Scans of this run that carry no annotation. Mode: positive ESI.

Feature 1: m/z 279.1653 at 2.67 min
peak_mz;int
225.0894;100
211.0754;70
237.0904;47
115.0525;36
128.0649;35
226.0889;29
199.0744;27
219.0753;24
157.0702;21
238.0968;20
103.0540;18
258.0802;18
156.0916;17
107.0504;14

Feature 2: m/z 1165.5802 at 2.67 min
peak_mz;int
249.1120;100
267.1222;55
250.1158;17
268.1261;10
421.1827;6
167.0714;6
251.1255;6
422.1793;5
583.2362;4
233.1177;3
234.1220;3
237.1145;3
219.1034;3
187.0723;3

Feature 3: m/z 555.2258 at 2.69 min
peak_mz;int
181.0494;100
337.1036;98
325.0894;33
247.1298;25
343.1012;23
129.1036;23
338.1153;21
151.0396;19
553.3164;18
241.1527;18
165.0528;16
199.0581;16
323.1449;14
251.0856;14

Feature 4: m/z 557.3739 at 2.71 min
peak_mz;int
307.1474;100
555.2750;100
413.2515;90
555.3057;88
543.3033;82
239.0685;75
443.2600;71
323.1472;65
337.0992;65
214.1207;59
285.1402;59
103.0554;57
291.0760;55
326.0935;55

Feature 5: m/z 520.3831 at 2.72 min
peak_mz;int
503.3069;100
504.3102;28
133.0847;21
219.1010;16
177.1114;15
221.1371;10
459.2808;8
415.2495;7
505.3078;7
337.1030;7
189.0878;7
265.1639;6
175.0962;5
309.1884;5

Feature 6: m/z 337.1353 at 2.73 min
peak_mz;int
120.0840;100
335.1483;90
335.1885;87
143.1161;67
175.1577;54
157.0894;52
317.0516;52
245.0417;50
302.1741;50
153.0954;48
303.0907;48
323.1786;48
329.1718;48
105.0328;46

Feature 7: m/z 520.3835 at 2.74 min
peak_mz;int
503.3050;100
133.0843;20
177.1119;19
504.3107;18
221.1351;10
505.3050;7
281.1348;7
131.0682;6
309.1879;5
265.1660;5
416.2475;4
207.1007;4
488.2324;4
459.2755;4

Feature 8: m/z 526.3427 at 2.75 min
peak_mz;int
267.1568;100
281.1381;54
313.0994;32
295.0838;26
312.1435;21
273.0786;20
305.7411;20
446.6514;20
283.1471;19
326.1198;19
365.1203;19
130.0731;19
143.1177;19
186.1048;19

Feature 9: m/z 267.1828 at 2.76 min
peak_mz;int
265.1404;100
265.1024;30
249.1509;15
121.0653;13
250.1194;12
160.0665;11
194.0957;11
229.0910;11
105.0666;10
217.1175;10
223.1294;10
171.0740;9
179.1059;9
197.0068;9

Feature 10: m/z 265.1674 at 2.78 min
peak_mz;int
189.1251;100
263.1253;92
183.1007;88
231.1346;88
249.1120;79
97.0634;71
249.1455;62
105.0715;58
193.1356;54
107.0893;50
133.0997;50
211.0547;50
219.0936;50
123.0809;46

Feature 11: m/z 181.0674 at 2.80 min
peak_mz;int
153.0547;100
171.0669;59
125.0598;39
123.0060;39
95.0118;26
123.0447;26
97.9697;22
179.1120;21
108.0202;19
142.0291;19
154.0574;18
110.0334;17
179.0021;15
168.9894;15

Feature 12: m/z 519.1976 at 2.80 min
peak_mz;int
181.0476;100
337.0990;85
140.0499;56
261.1164;53
439.1154;47
467.6813;47
132.1001;45
517.3051;45
277.1119;43
164.0886;41
305.6924;41
263.1362;39
293.1302;39
182.0492;37

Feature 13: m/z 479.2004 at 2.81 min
peak_mz;int
181.0491;100
199.0607;13
140.0488;13
231.0601;9
153.0521;9
151.0390;7
343.1001;7
299.1538;7
313.0899;6
476.1121;6
217.0837;6
182.0528;6
123.0075;6
271.0813;6

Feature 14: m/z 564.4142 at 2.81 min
peak_mz;int
547.3309;100
177.1120;25
548.3344;24
221.1376;14
133.0864;12
309.1907;9
549.3438;7
503.3063;6
337.1028;5
338.1026;4
265.1647;4
353.2204;4
529.3141;4
307.1529;4

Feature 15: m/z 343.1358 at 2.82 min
peak_mz;int
181.0495;100
163.0752;32
325.0929;28
199.0575;13
140.0475;13
182.0535;10
105.0339;10
155.0713;8
145.0498;6
153.0552;6
326.0929;5
97.0275;5
109.0295;5
125.0594;4

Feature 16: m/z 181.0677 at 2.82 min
peak_mz;int
153.0557;100
95.0854;58
171.0590;58
141.9588;52
125.0610;44
147.0840;44
155.0675;42
165.0929;39
156.9550;35
115.0183;34
117.0680;34
138.0704;33
151.0701;32
123.0089;30

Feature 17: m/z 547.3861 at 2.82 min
peak_mz;int
133.0863;100
177.1121;83
265.1642;27
134.0920;22
364.1564;20
221.1366;20
267.1696;18
283.1488;18
337.1045;18
309.1855;17
135.0952;16
175.0925;14
222.1386;13
284.1552;13

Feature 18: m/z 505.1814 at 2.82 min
peak_mz;int
209.1540;100
265.1406;94
210.1591;55
255.0194;49
251.1252;43
371.1996;40
105.0716;37
191.1442;37
147.0550;36
157.1219;36
265.1060;34
107.0839;33
137.0964;33
502.1071;33

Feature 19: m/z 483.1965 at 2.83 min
peak_mz;int
181.0498;100
182.0544;25
343.0996;18
231.0646;15
241.0759;11
312.1262;11
153.0546;10
207.0608;10
325.0891;10
199.0649;9
91.0536;9
456.4709;9
151.0346;9
265.1420;9

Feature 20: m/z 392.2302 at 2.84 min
peak_mz;int
260.1505;100
160.0618;19
261.1523;16
172.0605;14
189.0607;13
161.0659;6
188.0587;6
187.0838;5
390.1868;5
120.0826;5
198.0744;4
301.1107;4
173.0665;4
212.0903;4

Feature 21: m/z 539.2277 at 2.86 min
peak_mz;int
181.0494;100
343.1002;30
197.0808;27
337.1068;22
325.0934;20
151.0381;19
182.0532;19
344.1012;14
153.0549;12
140.0498;8
338.1056;8
199.0589;7
326.0921;7
155.0699;7

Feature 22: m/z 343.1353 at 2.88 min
peak_mz;int
163.0758;100
181.0503;79
105.0333;46
185.1128;24
164.0809;20
182.1061;19
123.0096;15
325.0919;15
191.0715;12
182.0753;9
112.1049;9
199.0607;9
305.1295;9
109.0275;8

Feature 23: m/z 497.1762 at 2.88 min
peak_mz;int
181.0492;100
343.1040;33
337.1027;29
182.0536;19
199.0615;13
325.0967;13
151.0399;12
495.2061;10
153.0549;9
279.1326;8
138.0282;7
495.2154;7
108.0186;7
267.1591;7

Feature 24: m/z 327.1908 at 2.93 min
peak_mz;int
163.1331;100
107.0703;28
164.1357;18
122.0386;9
301.1333;8
101.0943;8
163.0767;7
283.1219;7
325.2000;6
277.0558;6
147.0453;6
108.0741;5
145.1204;4
245.1539;4

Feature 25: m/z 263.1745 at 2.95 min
peak_mz;int
227.1272;100
245.1381;88
171.1021;62
125.0957;54
189.1114;30
209.1539;19
246.1400;16
182.1062;15
228.1313;14
153.0911;9
107.0846;9
172.1035;8
135.0806;8
227.1624;8

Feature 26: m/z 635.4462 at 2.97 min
peak_mz;int
133.0864;100
177.1106;35
221.1426;31
175.0989;24
309.1982;19
293.1365;19
393.1926;19
291.1201;18
265.1666;17
486.2884;17
365.1378;16
423.0164;16
415.2538;15
534.5655;15

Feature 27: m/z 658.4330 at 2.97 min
peak_mz;int
656.3482;100
241.1420;63
499.9802;63
442.4929;57
200.0831;54
413.6508;54
498.2966;54
508.2899;54
576.2200;54
143.1082;52
315.1721;52
423.2373;52
484.1642;52
203.0216;50

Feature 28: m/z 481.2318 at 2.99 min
peak_mz;int
137.0592;100
285.1115;26
421.1670;25
433.1619;21
297.1111;19
138.0640;15
237.0918;13
205.0648;11
161.0598;11
315.1188;10
451.1755;10
423.1704;9
122.0334;9
221.0602;8

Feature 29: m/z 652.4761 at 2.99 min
peak_mz;int
337.1040;100
635.3842;34
307.1508;23
218.1236;16
321.1323;16
338.1102;15
365.1456;13
329.1448;12
339.1122;11
543.5350;11
558.3291;11
309.1613;10
315.1459;10
331.8722;10

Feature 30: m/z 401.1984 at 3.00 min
peak_mz;int
383.1482;100
217.0851;72
331.1140;61
167.0708;57
351.1221;54
205.0860;50
272.1497;45
330.1095;38
323.1275;38
156.0578;31
247.0962;28
371.1473;27
291.1016;26
384.1555;24

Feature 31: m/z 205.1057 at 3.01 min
peak_mz;int
173.0594;100
145.0634;81
115.0542;65
190.0624;58
102.0460;33
117.0695;31
155.0604;26
174.0613;19
101.0368;19
131.0842;18
143.0506;16
130.0434;13
191.0666;13
119.0506;13

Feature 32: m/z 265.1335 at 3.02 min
peak_mz;int
205.0864;100
173.0597;65
190.0628;28
217.0862;25
115.0538;23
206.0903;19
209.1178;18
145.0637;17
117.0691;15
174.0634;14
128.0632;14
203.0686;13
147.0436;13
249.1463;11

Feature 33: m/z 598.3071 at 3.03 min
peak_mz;int
265.1053;100
205.0857;72
415.1665;35
401.1609;29
235.0937;26
227.0599;24
190.0612;20
245.0702;20
266.1155;19
263.0831;18
267.1085;17
383.1401;16
402.1582;15
209.0482;15

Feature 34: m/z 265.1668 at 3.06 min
peak_mz;int
209.1168;100
115.0552;55
173.0600;47
205.0863;45
249.1454;38
181.1232;28
189.1267;26
210.1255;26
207.1396;26
128.0611;23
191.1059;23
217.0826;20
235.0945;20
197.1128;20

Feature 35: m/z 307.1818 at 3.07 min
peak_mz;int
305.1358;100
291.1606;40
252.1895;37
135.0303;30
140.0492;29
179.1146;29
193.0858;29
107.0866;27
112.9992;27
105.0328;26
181.0857;26
216.1428;26
276.0636;25
305.1013;25

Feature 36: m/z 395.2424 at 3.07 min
peak_mz;int
393.1902;100
233.0820;80
393.2245;73
259.1680;58
283.0984;58
186.1264;56
193.1300;56
347.1332;56
262.1663;53
301.1380;53
162.0650;51
236.1322;51
309.6893;51
329.1645;51

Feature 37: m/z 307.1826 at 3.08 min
peak_mz;int
305.1438;100
225.1626;91
112.0480;74
208.0326;71
220.0865;71
291.1529;71
109.1063;69
111.0757;69
182.1066;69
191.0853;69
157.0795;66
265.1334;66
274.1510;66
109.9824;63

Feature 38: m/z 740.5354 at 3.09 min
peak_mz;int
723.4359;100
724.4377;60
133.0866;53
107.0511;29
351.1759;27
281.1476;20
323.1856;18
485.3253;17
221.1418;16
725.4102;16
177.1117;15
635.3807;15
409.2184;14
433.2602;14

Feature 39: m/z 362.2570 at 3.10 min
peak_mz;int
163.0748;100
199.1257;42
177.1120;39
221.1373;38
133.0849;27
155.1027;26
164.0798;26
243.1488;24
265.1631;21
105.0312;16
179.0686;15
318.1947;15
344.1536;14
232.0809;12

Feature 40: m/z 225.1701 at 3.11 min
peak_mz;int
207.1380;100
207.0350;22
208.1401;21
137.0961;20
149.0964;18
138.0969;18
135.0820;16
181.1192;14
127.1081;12
109.0663;12
145.1081;11
202.0876;11
133.0882;10
209.1542;10

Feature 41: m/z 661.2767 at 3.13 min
peak_mz;int
181.0489;100
177.0523;53
319.1156;50
301.1046;31
343.1014;29
199.0612;21
326.1038;20
151.0368;17
182.0503;17
320.1210;16
153.0547;14
405.1418;12
178.0556;12
329.0959;12

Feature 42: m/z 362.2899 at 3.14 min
peak_mz;int
163.0746;100
248.1380;38
326.2347;21
105.0329;17
165.0860;17
164.0807;15
193.0665;15
329.0980;13
197.0625;12
252.1958;12
347.1669;12
251.2056;11
276.0702;11
157.1018;11

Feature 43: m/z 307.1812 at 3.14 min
peak_mz;int
291.1342;100
305.1331;16
149.0508;12
195.0524;12
189.0813;11
98.9788;11
183.1160;10
209.1668;10
254.1066;10
178.0907;10
208.1099;10
131.0614;9
151.0358;9
207.0529;9

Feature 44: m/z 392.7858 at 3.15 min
peak_mz;int
384.2359;100
384.7347;53
177.1111;47
133.0865;28
221.1372;25
155.0986;25
231.1027;19
254.1408;16
185.1157;15
188.1025;15
385.2369;14
391.2086;13
243.1498;12
232.1274;10

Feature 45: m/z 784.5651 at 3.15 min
peak_mz;int
767.4613;100
133.0824;79
768.4756;48
139.0771;35
206.1127;35
464.2778;35
499.2600;35
299.1657;34
548.1896;34
166.0634;32
221.0522;32
227.1510;32
265.1614;32
319.1911;32

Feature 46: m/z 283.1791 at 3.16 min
peak_mz;int
253.0849;100
154.0786;50
251.1314;49
161.0594;45
281.1803;42
145.0995;37
264.2340;37
109.0772;35
235.1708;33
236.1842;33
255.1474;33
268.1430;33
115.0737;32
161.1348;32

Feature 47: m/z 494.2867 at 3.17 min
peak_mz;int
297.1476;100
315.1586;63
107.0499;56
133.0655;51
295.1303;24
191.1043;18
235.0842;13
133.0998;12
185.1128;12
313.0929;12
279.1422;11
298.1546;11
395.1076;11
316.1660;10

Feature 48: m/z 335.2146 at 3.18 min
peak_mz;int
333.1636;100
105.0345;75
150.0626;70
252.1802;58
210.0565;53
186.1157;47
251.1299;45
291.1676;45
295.0585;45
148.0501;42
104.9737;40
130.9454;40
144.0968;40
167.0565;40

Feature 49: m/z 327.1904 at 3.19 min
peak_mz;int
137.0603;100
325.1966;67
163.0758;60
133.0651;56
295.1346;41
151.0739;24
325.1627;19
138.0664;15
189.0913;13
122.0375;12
203.1049;12
126.0992;12
296.1341;11
197.1268;10

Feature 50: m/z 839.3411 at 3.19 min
peak_mz;int
181.0492;100
151.0383;47
313.0900;28
343.1042;23
182.0502;21
509.1719;21
315.1511;16
283.0810;16
275.0894;16
125.0587;15
199.0624;15
293.1040;15
175.1103;14
241.0658;14

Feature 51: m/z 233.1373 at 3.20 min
peak_mz;int
226.0615;100
135.0775;89
157.0222;89
176.0826;89
202.1046;89
165.0682;86
126.0345;82
170.1235;82
198.1499;79
217.1144;79
108.0352;75
158.0854;75
171.1260;75
131.0819;71

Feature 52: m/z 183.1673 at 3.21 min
peak_mz;int
156.1378;100
181.0491;72
153.0552;27
157.1410;22
154.0613;10
154.1206;6
125.0585;5
107.0908;5
155.0724;5
164.1320;5
99.0798;4
122.1013;4
150.0503;4
175.0945;4

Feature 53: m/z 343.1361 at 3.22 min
peak_mz;int
181.0490;100
105.0337;78
163.0747;61
149.0578;54
283.0261;37
265.0154;30
325.0936;29
106.0349;18
140.0457;17
137.0589;16
150.9843;13
238.0533;13
164.0795;12
109.0289;11

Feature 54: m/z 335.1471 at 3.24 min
peak_mz;int
230.0694;100
105.0342;11
149.0598;9
285.0661;8
160.9930;7
179.0009;7
231.0702;7
267.0515;6
207.0538;6
232.0662;5
145.0146;5
268.0556;4
150.0648;3
121.0665;3

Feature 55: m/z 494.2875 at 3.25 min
peak_mz;int
151.0390;100
313.0917;32
185.0808;31
297.1450;25
169.0497;22
125.0608;21
295.0832;20
279.1361;14
275.0913;11
153.0557;10
152.0437;9
154.0617;9
170.0570;9
141.0534;7

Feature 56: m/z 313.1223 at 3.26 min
peak_mz;int
149.0594;100
105.0335;35
151.0405;19
105.0715;16
135.1176;15
211.0758;14
281.1725;13
150.0643;12
155.0650;12
259.2051;12
279.1378;12
295.0784;11
251.0605;9
203.0939;9

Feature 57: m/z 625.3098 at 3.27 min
peak_mz;int
181.0492;100
343.1023;39
265.1448;29
182.0518;18
199.0582;16
344.1040;16
266.1421;12
159.0823;10
313.0938;10
153.0529;9
199.1091;9
365.1315;9
283.0859;9
187.1134;8

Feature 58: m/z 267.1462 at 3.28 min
peak_mz;int
265.1440;100
191.1055;57
171.1171;52
245.0446;46
137.0915;45
173.0588;45
207.0999;44
175.1077;41
227.0370;35
128.0640;33
207.1388;32
124.9920;30
167.1064;30
169.0903;29

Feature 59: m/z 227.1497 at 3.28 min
peak_mz;int
149.0588;100
209.1143;45
191.1082;40
163.1125;38
109.0999;34
181.1217;31
105.0334;27
153.1261;23
93.0720;18
209.1574;18
149.1310;17
111.0809;17
121.0978;17
135.1160;17

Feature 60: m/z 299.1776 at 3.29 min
peak_mz;int
265.1406;100
223.1337;79
283.1532;68
207.1015;48
161.0952;46
109.0639;43
257.2465;40
205.1301;35
116.0655;34
201.1165;34
227.0821;34
128.0582;33
240.1826;33
252.0633;33

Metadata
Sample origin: Homo sapiens
Instrument: maXis
Sample: material: skin swab
Dataset: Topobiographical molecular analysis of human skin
